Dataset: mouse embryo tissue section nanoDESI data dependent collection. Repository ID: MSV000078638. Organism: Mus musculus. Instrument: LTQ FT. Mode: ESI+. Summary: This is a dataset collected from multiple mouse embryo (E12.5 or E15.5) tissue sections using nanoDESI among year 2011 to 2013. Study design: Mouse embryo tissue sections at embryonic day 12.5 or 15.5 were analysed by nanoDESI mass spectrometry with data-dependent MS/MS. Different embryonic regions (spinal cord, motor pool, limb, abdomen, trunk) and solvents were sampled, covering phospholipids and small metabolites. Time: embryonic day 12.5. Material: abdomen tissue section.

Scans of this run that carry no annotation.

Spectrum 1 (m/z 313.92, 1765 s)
Peak m/z;Abundance
149.0568;11
186.9034;15
205.0436;13
209.0078;12
225.1839;17
227.1175;66
239.1907;19
241.1499;17
245.0217;12
253.0690;26
255.2575;20
257.2345;16
267.0221;46
268.3076;19
269.0700;87
270.0871;13
271.1572;43
277.0713;25
281.1577;54
285.1845;17
295.1223;100
296.1912;33

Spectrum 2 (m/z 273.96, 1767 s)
Peak m/z;Abundance
90.8587;7
102.0666;11
104.1100;18
106.0896;9
131.0444;8
159.1273;16
161.0367;9
183.1431;8
197.0965;7
201.1787;10
205.0316;25
213.1557;13
215.1597;12
217.2397;11
227.2048;22
229.2293;18
241.2167;33
243.2262;10
245.1890;11
255.1596;62
256.2463;100
257.2937;9

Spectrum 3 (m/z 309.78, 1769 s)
Peak m/z;Abundance
110.9489;12
125.1015;17
164.9476;26
167.1461;10
180.2011;10
195.1138;8
221.2000;53
225.0859;10
237.1030;10
249.1166;18
251.2143;23
263.1469;33
265.1362;34
267.2865;12
273.1148;12
277.1976;79
278.1025;10
279.2878;9
281.9625;11
291.2014;100
292.1711;13
293.1106;9

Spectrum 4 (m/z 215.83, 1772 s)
Peak m/z;Abundance
110.9967;5
124.9813;5
127.0878;28
129.1370;8
136.1398;43
142.9923;4
152.9687;6
155.1181;7
157.1186;7
169.0905;18
170.1608;4
171.1389;11
179.1753;6
183.1047;44
185.1298;5
187.1675;5
197.0335;100
198.0697;22
199.0444;5

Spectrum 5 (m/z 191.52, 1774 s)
Peak m/z;Abundance
95.0665;10
101.1233;7
105.0550;6
107.0881;16
115.0267;15
119.0976;6
121.1500;10
122.9752;6
130.1593;9
131.0966;6
135.1565;36
145.1639;18
145.9906;9
147.0771;7
148.1678;7
149.1342;14
159.0270;20
163.1145;15
173.1012;100
174.1794;41
175.1311;8
182.0308;6

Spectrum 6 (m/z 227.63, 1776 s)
Peak m/z;Abundance
140.9383;30
158.9993;5
180.9611;9
182.9254;100
184.0845;4
195.0676;11
209.2037;6

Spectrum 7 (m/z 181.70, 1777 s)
Peak m/z;Abundance
121.1375;7
122.9781;100
124.0439;6
135.1231;12
136.0389;4
137.0952;11
138.1806;5
149.0423;8
163.0983;32
164.0286;10
165.0562;18

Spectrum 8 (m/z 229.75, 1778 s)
Peak m/z;Abundance
82.9281;5
108.1298;5
110.8933;11
125.0245;100
127.0722;10
139.0011;8
150.9843;6
154.9599;5
169.0485;5
183.9357;13
185.0615;7
197.1543;17
199.1211;4
211.0536;23
212.1825;5

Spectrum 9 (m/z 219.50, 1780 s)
Peak m/z;Abundance
77.0900;5
88.9903;4
129.0978;5
132.9979;6
135.0832;6
141.1016;15
145.0908;26
147.1840;5
149.1529;7
159.1449;8
161.1457;5
163.1578;11
172.9555;100
173.9850;8
175.1284;13
176.1746;7
177.0885;8
187.0488;4
191.0203;15
201.0590;40
202.1652;20
203.1679;22

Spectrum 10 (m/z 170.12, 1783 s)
Peak m/z;Abundance
74.9972;10
81.0475;9
83.0955;5
94.0086;8
95.0359;46
96.0462;7
108.9605;20
110.0430;26
111.0432;19
112.1369;6
113.1056;6
125.1151;32
137.1394;28
138.0766;39
139.1724;14
140.9165;5
142.1582;7
143.0994;5
150.9588;63
152.0527;100
153.1845;24
155.0882;8

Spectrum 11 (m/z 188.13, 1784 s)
Peak m/z;Abundance
68.9692;12
82.9621;8
111.0984;32
113.0587;5
124.0498;10
125.0390;16
126.0269;5
127.0263;11
129.0490;6
131.0605;33
132.0787;8
140.8889;19
142.9689;26
143.9919;11
145.0797;27
146.0859;5
147.0127;6
154.9857;100
159.0596;23
169.0853;32
170.0339;19
171.1805;42

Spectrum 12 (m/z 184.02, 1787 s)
Peak m/z;Abundance
86.0551;30
96.9798;9
104.9728;13
109.1111;6
123.0693;13
124.0876;4
125.0978;34
127.1024;5
137.0199;5
139.0853;8
141.0414;7
151.1081;15
155.1303;6
164.9940;100
166.0411;45

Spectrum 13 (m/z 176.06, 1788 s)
Peak m/z;Abundance
60.0523;50
70.0649;9
104.9535;5
111.9599;5
115.9674;60
119.0755;9
129.0322;27
130.1573;36
131.1441;41
147.1093;40
149.0769;20
157.0587;100
158.0871;91
159.0160;36

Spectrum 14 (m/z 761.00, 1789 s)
Peak m/z;Abundance
281.1027;53
369.0994;38
413.3077;36
477.6816;52
478.5534;83
479.4306;32
496.4345;72
504.4584;100
505.5574;81
522.4924;39
528.8169;38
575.4492;38
577.5900;34
629.5812;37
667.3297;37
700.6769;45
701.5356;32
716.6945;47
728.6095;37
729.5420;45
741.5599;56
743.5784;51

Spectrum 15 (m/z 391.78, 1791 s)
Peak m/z;Abundance
148.9982;100
150.0863;37
166.8950;20
168.0278;8
249.1701;6
260.7783;8
277.2324;11
278.9130;35
280.0497;19
305.2225;5
333.2772;14
359.0921;8
373.0916;11
374.1217;15
375.1205;5

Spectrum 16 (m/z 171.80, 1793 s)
Peak m/z;Abundance
68.9975;7
83.0297;4
89.0276;6
97.1239;4
109.9722;46
110.9424;31
112.0710;4
123.9419;4
125.1206;18
127.1624;7
135.1739;13
139.1228;42
143.0995;10
153.0913;100
154.0196;19
155.0431;16

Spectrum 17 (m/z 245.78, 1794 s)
Peak m/z;Abundance
81.0879;10
111.1060;12
139.0243;8
140.9837;34
154.9760;13
157.1898;10
163.1881;8
171.1173;18
177.0833;9
184.2269;8
185.1372;14
187.1629;19
189.2146;10
199.0719;53
201.2437;30
203.2165;10
213.1772;52
216.8768;17
227.0245;100
228.1192;60
229.0211;16
230.1861;12

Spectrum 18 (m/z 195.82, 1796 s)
Peak m/z;Abundance
81.0275;6
89.0842;13
97.0470;7
120.9633;16
123.0715;6
133.0839;11
133.9802;12
135.0869;23
135.9749;4
137.1560;11
139.0705;15
149.1012;21
150.0365;4
151.0116;12
152.0438;6
153.1013;7
163.0851;76
167.1465;14
177.0696;100
178.1370;35
179.1262;4

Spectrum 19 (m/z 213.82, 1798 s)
Peak m/z;Abundance
119.9957;4
124.9240;12
127.0323;10
134.9871;6
137.0864;5
138.9602;18
153.1294;75
154.0622;6
154.9926;6
158.0299;8
163.1147;7
167.1422;13
169.0213;34
170.0759;6
171.0604;6
177.1422;15
181.1311;90
182.1053;10
183.1192;9
195.0718;100
196.0523;22
197.0572;10

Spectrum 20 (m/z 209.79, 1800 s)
Peak m/z;Abundance
81.0190;7
93.0637;10
109.0449;5
111.0852;10
121.0217;7
123.0040;8
135.0590;7
139.0245;4
149.1175;19
151.1185;18
162.9921;30
164.1163;8
165.0080;19
166.0209;5
167.1447;9
173.1972;10
177.0484;63
179.1369;5
180.9519;13
181.9922;5
191.0225;100
192.0984;19

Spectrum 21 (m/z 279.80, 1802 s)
Peak m/z;Abundance
125.1511;14
136.9610;17
149.0600;37
167.0878;14
179.2003;9
181.1817;7
193.1387;6
195.1691;9
205.1131;100
207.1561;11
209.2175;8
221.0756;23
223.2191;7
233.1079;20
235.2044;20
236.1702;8
247.2644;7
261.0898;46
262.0731;12
263.1038;7
265.1753;28
277.3411;9

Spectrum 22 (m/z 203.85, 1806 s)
Peak m/z;Abundance
82.9580;7
84.9860;8
111.0252;11
112.0621;18
113.1196;5
124.9254;6
135.0869;32
143.1190;6
147.1168;9
157.1074;99
158.0281;18
159.0674;69
161.1383;10
164.9594;6
171.0478;19
175.0836;100
176.0459;11
185.0800;44
186.0694;17
187.0474;6

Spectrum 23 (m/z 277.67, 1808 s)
Peak m/z;Abundance
123.0179;11
147.1469;16
151.0735;8
163.0665;11
165.0633;15
177.0070;10
203.0529;100
205.1409;22
217.1297;9
219.1183;26
221.2538;16
231.0079;55
232.0946;9
233.1947;65
235.2216;16
240.9250;13
245.0733;47
249.3049;18
251.2474;9
257.1544;9
259.0889;83
260.0250;14

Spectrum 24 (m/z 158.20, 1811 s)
Peak m/z;Abundance
72.0985;8
89.1084;100
90.9235;73
97.0849;4
102.0942;12
111.0864;13
115.0329;4
124.9264;70
125.9575;7
127.1382;8
129.0157;4
130.0719;4
139.0109;27
140.0656;16
141.1707;33

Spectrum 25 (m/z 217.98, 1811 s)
Peak m/z;Abundance
80.9674;9
82.9809;7
90.9168;10
129.0985;12
131.0719;5
141.0967;16
145.0741;10
156.1761;7
157.1409;13
158.0119;5
159.0444;7
161.0376;6
171.0091;23
171.9942;6
173.1506;100
175.1958;13
189.0849;14
190.2330;9
191.0308;15
199.0858;29
200.1368;17
201.0103;22

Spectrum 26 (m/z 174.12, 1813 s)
Peak m/z;Abundance
60.0710;52
82.9674;9
85.0258;13
95.0318;5
112.0570;9
113.0335;21
114.1269;9
116.0958;63
119.0771;5
126.9018;8
128.9995;27
130.0279;39
131.0870;41
133.1518;6
139.1552;7
141.1194;5
143.0095;15
147.1086;35
155.0507;37
156.1065;25
157.0773;100
158.2004;86

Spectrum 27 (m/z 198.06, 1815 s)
Peak m/z;Abundance
81.0683;5
83.0005;14
94.9652;4
110.8919;11
122.1101;6
123.0853;17
125.0855;27
137.0373;17
139.0449;19
151.0470;11
152.0096;7
152.9851;19
154.0565;13
155.0275;9
165.1453;100
166.0907;18
169.1104;7
171.1473;4
179.1213;52
180.1231;21
181.0469;13
184.1670;5

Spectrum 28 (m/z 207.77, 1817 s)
Peak m/z;Abundance
73.0698;16
80.9923;14
111.1111;16
121.0933;9
131.1030;33
133.1589;10
147.0271;35
148.0567;10
149.0111;18
151.1031;21
161.1229;16
163.0007;98
164.0589;15
165.0874;17
175.1368;65
176.1698;25
179.0344;10
189.0687;100
190.0735;20
191.0726;17
192.2467;8
193.2446;8

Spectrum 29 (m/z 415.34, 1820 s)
Peak m/z;Abundance
171.0134;6
172.0718;5
189.0683;11
190.0620;6
301.2544;57
302.2068;100
303.2494;11
397.2350;4

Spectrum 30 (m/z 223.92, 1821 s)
Peak m/z;Abundance
127.1684;9
137.0745;7
155.1324;61
163.0825;14
165.0862;14
177.0090;99
179.1530;70
180.1234;10
191.1540;100
192.1710;15
205.2207;25
206.0587;39
207.0755;26

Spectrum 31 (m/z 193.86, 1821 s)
Peak m/z;Abundance
105.0291;9
116.9877;11
119.1022;5
123.1571;7
133.0445;20
135.0044;43
137.0932;7
147.0391;10
148.1181;6
149.1643;15
150.1592;7
151.1328;10
157.0486;6
158.0451;5
161.0629;15
162.0209;5
165.1742;7
166.1317;7
175.1246;100
176.0363;19
177.1702;5
184.1534;5

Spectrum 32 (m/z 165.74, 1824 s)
Peak m/z;Abundance
74.0959;4
75.0418;13
95.1311;5
103.1060;12
109.0409;9
120.0242;64
121.0573;50
122.0836;7
123.1028;13
133.0034;7
137.0654;12
138.1589;7
139.0909;5
147.0139;100
147.9669;31
149.0674;18

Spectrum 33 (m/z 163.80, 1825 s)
Peak m/z;Abundance
84.9395;6
101.0917;5
105.0273;15
106.9516;60
117.0425;5
121.0466;100
135.0746;8
145.1275;45
146.0391;9
147.0834;5

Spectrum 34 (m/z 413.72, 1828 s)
Peak m/z;Abundance
171.0453;9
188.9958;12
301.1661;100
302.2659;15

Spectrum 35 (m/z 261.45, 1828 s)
Peak m/z;Abundance
135.0491;9
183.0213;6
185.0897;4
190.0771;4
201.2496;7
203.0058;42
203.9868;5
214.1772;4
215.0900;9
217.1998;13
224.9651;6
229.0405;19
230.1231;5
243.0478;100
243.9937;21

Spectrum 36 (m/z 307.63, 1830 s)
Peak m/z;Abundance
125.1342;61
130.0222;75
165.1012;9
192.9816;10
195.1669;10
219.0823;10
223.2589;16
233.0794;24
235.0637;9
247.1967;13
249.2511;52
261.1959;20
263.1785;20
264.1588;10
271.1456;12
276.2561;9
279.1288;20
289.2339;100
290.2100;28
291.3580;9
299.3047;9
305.2916;12

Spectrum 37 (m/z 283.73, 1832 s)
Peak m/z;Abundance
125.0083;20
141.0939;12
164.9982;35
181.0598;9
197.0701;25
199.0886;7
208.9846;11
211.1424;7
213.2052;10
223.0582;17
225.1528;22
227.2052;19
237.0965;42
239.0991;58
241.0654;9
247.0469;16
251.1010;59
255.0418;15
256.1157;8
265.1834;100
266.1336;25
267.0848;13

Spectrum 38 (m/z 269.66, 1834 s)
Peak m/z;Abundance
154.9945;9
158.1551;12
165.1327;12
172.1411;14
181.1406;28
183.1235;31
185.1863;13
193.0512;19
197.1333;10
201.1517;16
209.0885;62
211.1665;16
213.1349;14
223.0803;36
225.1065;94
226.1731;9
227.1876;11
233.0403;24
237.1373;81
241.0710;14
251.1151;100
252.1602;19

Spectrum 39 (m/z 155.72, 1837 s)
Peak m/z;Abundance
93.0924;5
95.0654;16
109.0451;20
109.9861;100
111.0756;5
123.0210;44
126.9607;13
137.0123;72
138.0966;18

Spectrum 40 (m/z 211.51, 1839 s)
Peak m/z;Abundance
80.9250;9
82.9824;4
97.0919;5
111.1031;5
114.1280;12
122.9740;37
125.0226;79
137.0611;8
139.1390;12
149.0553;25
151.1065;19
153.1061;16
165.0030;74
167.1323;100
169.1099;7
179.0183;53
181.1465;8
183.0697;20
193.0328;93
194.0811;25

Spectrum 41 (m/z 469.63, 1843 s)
Peak m/z;Abundance
170.9888;14
201.2541;5
327.2008;9
328.0886;10
329.1994;100
346.0697;8
353.2786;7
357.3850;7
401.0293;8
407.0848;9
411.4683;10
412.2941;10
423.3007;11
424.2267;6
425.3535;6
434.1037;6
436.4867;12
437.3340;36
441.3672;6
450.5038;14
451.3302;31
452.3152;6

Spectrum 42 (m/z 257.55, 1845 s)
Peak m/z;Abundance
125.0489;12
136.9976;11
139.0958;13
153.1637;40
173.1168;15
183.1831;12
187.1530;12
195.1347;13
196.9963;41
198.9699;38
201.1603;13
209.1662;14
211.0455;85
213.1488;36
215.1304;20
218.8087;13
221.1143;19
225.0222;80
227.1314;14
229.0564;19
239.0316;100
240.0463;21

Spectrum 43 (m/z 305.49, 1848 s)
Peak m/z;Abundance
91.0549;23
165.1215;23
177.1255;41
193.1960;38
205.1975;40
207.2547;34
213.2625;28
221.1104;38
233.2935;56
235.2580;31
248.1445;35
249.1608;42
261.2370;86
262.2390;31
263.2650;25
273.2808;36
276.7526;36
287.1393;100
288.0994;62
289.1178;33
301.3386;31
303.3330;38

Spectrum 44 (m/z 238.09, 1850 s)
Peak m/z;Abundance
123.0775;21
132.9321;13
135.1131;13
151.1295;15
153.1149;22
154.8352;16
161.1425;13
167.0839;12
176.9980;42
179.0648;36
181.1385;25
191.0457;20
192.0434;12
193.0421;47
194.1408;17
195.1892;52
201.1618;16
205.1209;42
207.1727;59
219.0649;55
220.1363;29
221.1269;100

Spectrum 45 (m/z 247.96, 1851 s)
Peak m/z;Abundance
112.9982;12
135.0169;14
161.1177;10
164.9089;10
173.0151;15
175.1939;19
185.0854;13
187.0905;22
189.1214;22
191.2118;26
201.0543;60
203.0412;45
205.1863;26
211.1077;9
215.1096;37
216.0670;22
217.2315;15
219.2365;16
220.8152;16
229.1165;100
230.1326;57
231.0395;89

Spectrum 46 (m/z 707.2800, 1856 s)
Peak m/z;Abundance
283.2323;20
449.3577;21
533.4705;29
562.8379;21
565.4232;25
571.1692;18
574.0459;23
587.5292;61
646.3283;34
647.3619;23
648.2910;21
649.4056;29
661.5012;41
663.7026;24
664.6348;21
673.6316;60
674.5671;26
675.5184;79
687.5176;29
688.2286;33
689.5029;29
705.6288;100

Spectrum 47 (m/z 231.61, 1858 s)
Peak m/z;Abundance
112.9855;10
137.1335;10
143.0766;14
145.0664;10
153.0657;23
157.1556;10
159.1460;11
163.0700;56
171.0746;18
173.2170;11
175.1894;9
185.0419;88
187.0330;38
188.1982;10
189.0573;18
194.9347;11
198.9655;40
203.1893;16
204.1683;9
213.0912;100
214.1117;26
215.0479;17

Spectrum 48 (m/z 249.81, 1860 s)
Peak m/z;Abundance
97.1129;15
136.1447;17
149.1902;12
161.1257;18
163.1714;10
165.1589;10
177.2189;16
181.0887;14
185.1048;11
189.0916;32
191.0635;47
193.1560;13
203.0383;57
205.1702;47
207.1361;12
213.0855;15
217.0918;49
219.1166;15
221.1110;18
223.0475;11
231.0813;100
232.1824;42

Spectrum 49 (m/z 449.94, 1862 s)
Peak m/z;Abundance
199.1797;18
293.3464;11
297.1443;7
301.2416;7
307.3500;38
333.3076;9
337.3139;100
338.3542;14
351.2239;9
389.3809;8
391.1001;18
393.3630;11
404.6512;9
406.1242;7
413.1367;9
414.2628;7
416.9804;15
418.4473;12
421.1939;8
431.2543;31
432.2030;23
433.1802;17

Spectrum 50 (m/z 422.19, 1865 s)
Peak m/z;Abundance
147.0161;24
202.9672;12
221.0147;11
277.1227;5
279.1774;30
280.2263;5
295.1262;5
296.9944;7
307.1971;11
321.1125;100
322.2249;17
323.2353;6
363.2221;7
365.2364;6
375.2194;10
377.1624;6
385.1170;4
389.4642;10
391.3171;6
403.2376;24
404.1773;8
405.2863;6

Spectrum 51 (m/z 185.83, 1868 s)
Peak m/z;Abundance
99.0288;6
109.1255;4
110.9841;11
125.1445;10
127.1551;4
139.0215;13
140.9454;16
143.1006;5
149.1074;7
153.0191;71
157.0229;31
167.0350;100
168.0096;22

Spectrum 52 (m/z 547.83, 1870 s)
Peak m/z;Abundance
291.3648;22
293.1946;12
304.2887;15
311.3382;14
415.4843;14
433.4431;14
472.5347;18
478.8165;14
487.4735;65
488.3855;21
489.3746;21
501.3570;10
502.6666;13
503.4220;14
505.4325;11
514.5037;29
515.4355;50
516.6069;13
528.4980;82
529.3624;100
530.4645;22
537.6525;11

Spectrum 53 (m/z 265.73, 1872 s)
Peak m/z;Abundance
135.1125;8
149.1212;10
161.0522;8
165.1548;8
167.0938;100
179.0468;9
187.2308;9
191.2100;15
196.9474;7
205.1558;17
207.2011;38
209.1709;9
218.9760;31
221.0537;52
223.1470;8
229.2199;24
233.0683;29
235.1310;9
247.1436;76
248.1610;41
249.2502;11
250.9249;13

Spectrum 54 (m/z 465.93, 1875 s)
Peak m/z;Abundance
307.0778;23
313.1689;20
321.1083;21
323.3016;48
324.9228;15
351.0798;16
365.0355;15
379.4488;17
381.3515;81
385.3951;15
393.2707;15
397.1141;18
405.4137;26
407.2526;24
419.2299;43
421.2615;25
429.4821;16
432.4206;15
433.3656;100
434.4296;20
447.3857;88
448.1623;28

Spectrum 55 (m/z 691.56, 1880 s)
Peak m/z;Abundance
411.2194;24
419.2589;25
435.4403;30
449.2827;29
463.3571;30
519.2988;25
545.4631;40
571.4889;89
572.7511;49
586.1628;26
631.3259;51
632.6528;39
633.4487;40
637.1267;24
645.0450;40
647.0234;30
649.6313;67
658.5580;64
659.6547;100
672.2360;37
673.4832;82
674.6230;24

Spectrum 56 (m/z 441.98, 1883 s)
Peak m/z;Abundance
171.0369;6
267.0641;5
299.1945;8
315.0974;59
316.1086;10
327.3484;4
381.3150;6
383.1076;5
385.2983;4
395.1400;9
396.1664;6
397.1199;5
398.1772;5
399.3314;100
405.3375;6
409.3886;5
410.3015;6
413.2453;16
415.3424;6
423.2402;17
424.1938;11
425.1862;9

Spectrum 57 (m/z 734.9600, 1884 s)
Peak m/z;Abundance
455.4355;25
463.4850;29
477.5370;26
478.4042;32
479.3766;41
491.2786;17
507.4207;20
545.4057;27
587.6155;19
615.4108;21
674.4875;22
675.4795;36
687.8347;17
689.6503;25
699.2521;16
701.4902;70
702.6897;45
703.5652;100
715.5663;33
716.5820;26
717.4304;47
724.6959;21

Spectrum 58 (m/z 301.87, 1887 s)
Peak m/z;Abundance
104.1295;15
111.0482;11
171.0474;20
173.1200;11
175.1789;16
187.0761;31
211.1842;21
213.1114;15
223.2002;13
240.2177;80
241.2005;29
243.1272;24
245.1819;100
246.2067;17
255.1606;90
257.1492;26
259.0703;13
264.9847;22
269.1654;31
273.1967;18
283.1045;68
284.2933;63

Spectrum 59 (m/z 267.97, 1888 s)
Peak m/z;Abundance
153.0859;6
163.0740;29
164.1085;4
179.1305;17
181.0442;96
182.0235;8
195.1454;20
206.9883;5
209.1455;9
211.0099;6
223.0008;100
224.1371;16
235.2161;8
249.1013;15
250.2054;9
251.0933;4

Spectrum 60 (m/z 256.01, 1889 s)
Peak m/z;Abundance
111.0726;12
125.0560;47
127.1244;10
138.9969;26
165.0421;15
168.0099;10
169.0021;21
179.0152;11
181.1176;11
183.0555;46
187.1027;81
194.9899;23
197.0552;14
199.1858;15
209.2061;92
211.2337;30
213.0518;17
219.1066;17
223.1246;61
227.0296;28
237.0910;100
238.1203;20

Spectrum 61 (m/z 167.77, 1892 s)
Peak m/z;Abundance
80.9806;7
82.9692;6
93.1118;4
97.0221;5
106.9429;16
109.0817;23
121.0707;25
122.0437;9
123.1104;31
124.0728;16
125.0836;15
126.1103;4
135.1728;48
136.1597;18
137.0997;12
139.0217;21
140.0843;9
141.0681;6
149.0206;100
150.0120;42
151.1645;14

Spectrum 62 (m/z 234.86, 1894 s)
Peak m/z;Abundance
100.0890;5
108.0874;5
162.9819;55
164.1306;4
173.0732;100
174.1126;7
175.1028;5
176.0658;9
179.1217;8
188.1886;6
189.0819;9
190.0867;22
191.1887;9
192.2022;5
198.0558;5
198.9935;5
202.1290;6
202.9706;17
206.1418;6
216.0533;41
217.0611;43
217.9512;10

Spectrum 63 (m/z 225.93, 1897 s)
Peak m/z;Abundance
90.8844;6
125.0765;8
141.0561;23
158.8911;42
165.0806;14
179.0448;4
181.0826;21
182.9983;100
193.1186;17
195.0847;5
199.0954;6
207.1055;19
208.1268;15
209.0519;14
